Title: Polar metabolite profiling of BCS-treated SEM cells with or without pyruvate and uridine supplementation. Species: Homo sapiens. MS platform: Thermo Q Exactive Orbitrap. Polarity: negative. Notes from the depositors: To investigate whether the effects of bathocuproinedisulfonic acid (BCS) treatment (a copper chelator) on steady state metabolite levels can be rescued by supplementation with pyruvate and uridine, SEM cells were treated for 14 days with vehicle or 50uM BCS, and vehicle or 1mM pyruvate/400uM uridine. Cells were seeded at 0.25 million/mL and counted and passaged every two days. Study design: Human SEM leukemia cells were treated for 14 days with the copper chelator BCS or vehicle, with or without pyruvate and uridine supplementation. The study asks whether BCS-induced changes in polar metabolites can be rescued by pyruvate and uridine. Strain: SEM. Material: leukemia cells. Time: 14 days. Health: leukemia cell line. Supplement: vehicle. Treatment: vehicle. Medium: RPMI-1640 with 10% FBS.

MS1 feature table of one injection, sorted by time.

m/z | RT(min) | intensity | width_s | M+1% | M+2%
275.135 | 6.48 | 7.2e4 | 10 | - | -
363.174 | 6.48 | 7.0e4 | 21 | - | -
198.061 | 6.48 | 5.8e4 | 12 | - | -
261.010 | 6.50 | 1.8e5 | 43 | - | -
363.016 | 6.51 | 1.9e5 | 13 | - | -
187.097 | 6.51 | 1.0e5 | 33 | - | -
139.005 | 6.51 | 7.2e4 | 7 | - | -
100.985 | 6.51 | 5.7e4 | 9 | - | -
699.020 | 6.53 | 1.1e5 | 30 | - | -
112.988 | 6.53 | 1.2e6 | 4 | - | -
337.012 | 6.53 | 1.2e6 | 77 | - | -
217.020 | 6.53 | 9.9e5 | 64 | - | -
728.995 | 6.53 | 9.5e5 | 39 | 33 | -
187.022 | 6.53 | 3.0e5 | 55 | - | -
157.087 | 6.53 | 1.9e5 | 138 | - | -
197.977 | 6.53 | 1.4e5 | 17 | - | -
209.002 | 6.53 | 1.4e5 | 56 | - | -
216.030 | 6.53 | 1.0e5 | 34 | - | -
134.046 | 6.53 | 8.1e4 | 12 | - | -
218.030 | 6.53 | 7.8e4 | 6 | - | -
274.892 | 6.53 | 7.8e4 | 16 | - | -
169.098 | 6.53 | 7.7e4 | 8 | - | -
103.040 | 6.53 | 7.4e4 | 35 | - | -
122.006 | 6.53 | 6.2e4 | 14 | - | -
199.170 | 6.56 | 3.7e5 | 141 | - | -
80.780 | 6.56 | 2.8e5 | 31 | - | -
425.988 | 6.56 | 2.3e5 | 29 | - | -
143.071 | 6.56 | 1.5e5 | 132 | - | -
200.986 | 6.56 | 9.4e4 | 23 | - | -
185.118 | 6.56 | 7.6e4 | 36 | - | -
133.014 | 6.56 | 7.1e4 | 13 | - | -
394.923 | 6.58 | 9.2e4 | 14 | - | -
748.980 | 6.58 | 3.4e5 | 37 | 39 | -
247.011 | 6.58 | 1.7e5 | 52 | - | -
781.954 | 6.58 | 1.1e5 | 21 | - | -
350.003 | 6.58 | 1.0e5 | 29 | - | -
154.003 | 6.58 | 9.5e4 | 12 | - | -
118.041 | 6.58 | 7.8e4 | 16 | - | -
275.132 | 6.58 | 6.7e4 | 18 | - | -
574.082 | 6.58 | 5.9e4 | 28 | - | -
288.033 | 6.58 | 5.8e4 | 29 | - | -
460.900 | 6.61 | 1.6e5 | 55 | - | -
131.071 | 6.61 | 8.0e4 | 8 | - | -
400.948 | 6.61 | 6.7e4 | 30 | - | -
181.012 | 6.61 | 6.2e4 | 17 | - | -
178.044 | 6.61 | 6.2e4 | 14 | - | -
245.038 | 6.61 | 6.2e4 | 18 | - | -
146.025 | 6.63 | 1.1e5 | 52 | - | -
384.975 | 6.66 | 4.0e5 | 48 | - | -
721.002 | 6.66 | 1.0e5 | 32 | - | -
153.990 | 6.66 | 9.0e4 | 9 | - | -
177.092 | 6.66 | 7.4e4 | 35 | - | -
750.978 | 6.66 | 6.8e4 | 12 | - | -
275.001 | 6.68 | 1.5e5 | 6 | - | -
770.962 | 6.68 | 1.2e5 | 35 | - | -
157.051 | 6.68 | 8.9e4 | 24 | - | -
715.015 | 6.68 | 7.8e4 | 17 | - | -
118.030 | 6.68 | 7.4e4 | 20 | - | -
213.186 | 6.68 | 7.0e4 | 23 | - | -
156.001 | 6.68 | 5.7e4 | 8 | - | -
553.003 | 6.70 | 9.1e5 | 32 | - | -
87.009 | 6.71 | 7.0e5 | 12 | - | -
159.066 | 6.71 | 8.3e4 | 27 | - | -
152.035 | 6.71 | 6.7e4 | 23 | - | -
313.004 | 6.71 | 6.2e4 | 36 | - | -
201.113 | 6.71 | 5.8e4 | 8 | - | -
197.978 | 6.73 | 1.3e5 | 14 | - | -
334.995 | 6.73 | 7.5e4 | 6 | - | -
458.902 | 6.76 | 2.8e5 | 84 | - | -
554.008 | 6.76 | 2.7e5 | 30 | - | -
150.042 | 6.76 | 1.2e5 | 15 | - | -
153.990 | 6.76 | 7.6e4 | 6 | - | -
113.024 | 6.76 | 6.5e4 | 9 | - | -
201.981 | 6.76 | 5.9e4 | 6 | - | -
247.026 | 6.76 | 5.8e4 | 9 | - | -
353.007 | 6.78 | 2.5e5 | 59 | - | -
108.003 | 6.78 | 1.3e5 | 8 | - | -
394.986 | 6.78 | 1.1e5 | 11 | - | -
159.015 | 6.78 | 6.6e4 | 9 | - | -
109.040 | 6.78 | 6.1e4 | 17 | - | -
219.015 | 6.78 | 5.9e4 | 14 | - | -
183.103 | 6.78 | 5.7e4 | 8 | - | -
100.004 | 6.81 | 8.5e4 | 17 | - | -
72.993 | 6.83 | 9.8e4 | 29 | - | -
170.009 | 6.83 | 9.7e4 | 29 | - | -
121.029 | 6.86 | 8.1e5 | 72 | - | -
790.941 | 6.86 | 7.8e5 | 6 | - | -
229.986 | 6.86 | 5.1e5 | 3 | - | -
350.975 | 6.86 | 3.3e5 | 3 | - | -
302.052 | 6.86 | 1.5e5 | 3 | - | -
394.756 | 6.86 | 8.6e4 | 3 | - | -
275.980 | 6.86 | 6.3e4 | 5 | - | -
273.976 | 6.86 | 6.3e4 | 8 | - | -
178.044 | 6.86 | 6.1e4 | 8 | - | -
127.076 | 6.89 | 6.8e4 | 29 | - | -
172.958 | 6.89 | 6.1e4 | 14 | - | -
128.035 | 6.91 | 5.5e5 | 41 | - | -
197.977 | 6.91 | 1.2e5 | 18 | - | -
144.111 | 6.91 | 7.7e4 | 26 | - | -
169.087 | 6.94 | 8.6e4 | 20 | - | -
118.041 | 6.96 | 7.3e4 | 32 | - | -
122.991 | 6.99 | 1.1e6 | 5 | - | -
110.991 | 6.99 | 1.1e6 | 6 | - | -
426.937 | 6.99 | 1.1e6 | 3 | 15 | -
145.014 | 6.99 | 9.8e5 | 15 | - | -
98.743 | 6.99 | 8.7e5 | 5 | - | -
261.980 | 6.99 | 7.6e5 | 2 | - | -
812.923 | 6.99 | 7.5e5 | 5 | - | -
408.059 | 6.99 | 7.3e5 | 3 | - | -
302.051 | 6.99 | 6.9e5 | 3 | - | -
198.014 | 6.99 | 6.4e5 | 6 | - | -
274.000 | 6.99 | 6.4e5 | 3 | - | -
151.981 | 6.99 | 5.6e5 | 5 | - | -
416.946 | 6.99 | 5.5e5 | 6 | 12 | -
398.957 | 6.99 | 5.5e5 | 3 | 6 | -
427.053 | 6.99 | 4.1e5 | 3 | - | -
130.087 | 6.99 | 4.0e5 | 6 | - | -
321.984 | 6.99 | 4.0e5 | 5 | - | -
321.001 | 6.99 | 3.2e5 | 3 | - | -
277.943 | 6.99 | 2.9e5 | 3 | - | -
364.052 | 6.99 | 2.8e5 | 11 | 39 | -
584.976 | 6.99 | 2.8e5 | 6 | 24 | -
363.037 | 6.99 | 2.6e5 | 4 | - | -
426.069 | 6.99 | 2.5e5 | 3 | - | -
137.104 | 6.99 | 2.4e5 | 6 | - | -
372.958 | 6.99 | 2.4e5 | 6 | - | -
625.951 | 6.99 | 2.3e5 | 6 | - | -
594.978 | 6.99 | 2.3e5 | 3 | - | -
406.042 | 6.99 | 2.3e5 | 4 | - | -
320.063 | 6.99 | 2.3e5 | 4 | - | -
108.003 | 6.99 | 2.1e5 | 14 | - | -
185.968 | 6.99 | 2.0e5 | 6 | - | -
407.062 | 6.99 | 2.0e5 | 3 | - | -
410.045 | 6.99 | 2.0e5 | 3 | - | -
407.028 | 6.99 | 1.9e5 | 3 | - | -
274.980 | 6.99 | 1.9e5 | 3 | - | -
153.989 | 6.99 | 1.6e5 | 11 | - | -
389.052 | 6.99 | 1.5e5 | 4 | - | -
395.183 | 6.99 | 1.2e5 | 8 | - | -
349.014 | 6.99 | 1.1e5 | 5 | - | -
405.048 | 6.99 | 8.9e4 | 5 | - | -
382.982 | 6.99 | 8.0e4 | 8 | - | -
303.044 | 6.99 | 6.3e4 | 6 | - | -
381.077 | 6.99 | 6.0e4 | 6 | - | -
234.985 | 6.99 | 5.7e4 | 5 | - | -
141.017 | 7.01 | 1.0e5 | 21 | - | -
394.923 | 7.03 | 2.0e5 | 6 | - | -
175.013 | 7.04 | 9.4e4 | 24 | - | -
365.036 | 7.06 | 1.0e6 | 24 | - | -
228.993 | 7.06 | 1.3e5 | 9 | - | -
197.994 | 7.06 | 7.7e4 | 6 | - | -
103.040 | 7.06 | 6.1e4 | 11 | - | -
379.014 | 7.06 | 6.0e4 | 12 | - | -
348.029 | 7.09 | 1.1e5 | 16 | - | -
208.986 | 7.09 | 9.6e4 | 8 | - | -
124.988 | 7.09 | 8.8e4 | 11 | - | -
201.025 | 7.11 | 4.6e5 | 23 | - | -
356.998 | 7.11 | 1.9e5 | 25 | - | -
337.041 | 7.11 | 1.5e5 | 6 | - | -
366.039 | 7.11 | 1.4e5 | 27 | - | -
100.004 | 7.11 | 1.2e5 | 11 | - | -
172.958 | 7.11 | 8.0e4 | 8 | - | -
112.012 | 7.11 | 7.4e4 | 11 | - | -
174.992 | 7.11 | 7.3e4 | 6 | - | -
156.001 | 7.11 | 6.4e4 | 8 | - | -
355.052 | 7.13 | 4.4e5 | 6 | 12 | -
320.062 | 7.14 | 8.9e5 | 4 | 10 | -
302.052 | 7.14 | 7.4e5 | 5 | 9 | -
189.004 | 7.14 | 5.4e5 | 14 | - | -
119.035 | 7.14 | 2.9e5 | 5 | - | -
365.029 | 7.16 | 4.7e5 | 10 | - | -
323.062 | 7.16 | 4.1e5 | 10 | - | -
555.003 | 7.16 | 1.2e5 | 6 | - | -
338.073 | 7.16 | 1.2e5 | 3 | - | -
557.019 | 7.16 | 3.1e5 | 9 | 29 | -
115.040 | 7.16 | 2.7e5 | 132 | - | -
264.160 | 7.16 | 1.5e5 | 79 | - | -
108.003 | 7.16 | 1.1e5 | 6 | - | -
144.111 | 7.16 | 1.0e5 | 12 | - | -
468.965 | 7.16 | 9.2e4 | 5 | - | -
234.158 | 7.16 | 7.1e4 | 5 | - | -
269.212 | 7.16 | 7.1e4 | 9 | - | -
402.946 | 7.16 | 6.8e4 | 6 | - | -
560.987 | 7.16 | 6.0e4 | 4 | - | -
133.014 | 7.16 | 5.7e4 | 15 | - | -
260.992 | 7.18 | 1.1e6 | 3 | - | -
426.937 | 7.18 | 9.7e5 | 3 | - | -
586.991 | 7.18 | 6.2e5 | 3 | - | -
350.976 | 7.18 | 6.1e5 | 3 | - | -
276.987 | 7.18 | 4.9e5 | 4 | - | -
398.958 | 7.18 | 3.5e5 | 3 | - | -
275.979 | 7.18 | 3.1e5 | 4 | - | -
319.078 | 7.18 | 8.8e4 | 6 | - | -
364.796 | 7.18 | 7.1e4 | 4 | - | -
119.035 | 7.19 | 1.2e6 | 7 | - | -
752.976 | 7.19 | 1.1e6 | 7 | 35 | 19
121.029 | 7.19 | 9.3e5 | 30 | 8 | -
177.040 | 7.19 | 7.3e5 | 77 | - | -
730.991 | 7.19 | 7.3e5 | 7 | 36 | -
378.988 | 7.19 | 5.9e5 | 9 | 14 | -
